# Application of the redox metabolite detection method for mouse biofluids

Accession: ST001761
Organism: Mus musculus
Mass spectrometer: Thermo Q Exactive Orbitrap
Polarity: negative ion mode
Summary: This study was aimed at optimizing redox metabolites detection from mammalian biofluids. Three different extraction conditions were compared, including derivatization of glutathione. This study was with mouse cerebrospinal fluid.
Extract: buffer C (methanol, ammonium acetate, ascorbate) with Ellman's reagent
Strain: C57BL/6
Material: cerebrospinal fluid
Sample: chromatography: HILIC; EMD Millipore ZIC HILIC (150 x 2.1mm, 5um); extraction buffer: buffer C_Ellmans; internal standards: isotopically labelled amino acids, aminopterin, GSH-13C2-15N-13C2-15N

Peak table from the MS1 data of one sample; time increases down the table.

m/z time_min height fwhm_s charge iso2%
303.975 7.37 6.6e5 3 1 -
321.986 7.37 5.6e5 3 - -
148.994 7.37 5.1e5 6 - -
362.994 7.37 4.8e5 3 1 101
276.989 7.37 4.7e5 3 - -
261.981 7.37 4.6e5 3 - -
416.948 7.37 4.6e5 3 - -
586.995 7.37 4.5e5 3 1 -
409.045 7.37 3.8e5 3 - -
155.993 7.37 3.5e5 20 - -
193.008 7.37 3.4e5 6 - -
305.033 7.37 3.0e5 16 - -
232.974 7.37 2.9e5 5 - -
200.018 7.37 2.8e5 6 - -
227.005 7.37 2.7e5 6 - -
98.743 7.37 2.3e5 6 - -
332.064 7.37 2.3e5 3 - -
398.956 7.37 2.1e5 4 - -
120.999 7.37 2.1e5 6 - -
277.996 7.37 2.0e5 4 - -
408.061 7.37 1.8e5 3 - -
531.944 7.37 1.6e5 3 - -
124.994 7.37 1.5e5 6 - -
222.983 7.37 1.4e5 5 - -
390.038 7.37 1.3e5 3 - -
274.001 7.37 1.1e5 5 - -
277.944 7.37 1.1e5 4 - -
292.965 7.37 9.5e4 5 - -
372.958 7.37 9.0e4 4 - -
343.969 7.37 8.9e4 3 - -
168.984 7.37 8.2e4 6 - -
422.998 7.37 7.7e4 3 - -
212.018 7.37 6.9e4 11 - -
426.071 7.37 6.7e4 4 - -
379.007 7.37 6.1e4 5 - -
408.048 7.37 6.0e4 4 - -
141.092 7.37 6.0e4 15 - -
92.026 7.37 5.6e4 6 - -
392.037 7.37 5.4e4 3 - -
407.065 7.37 5.4e4 4 - -
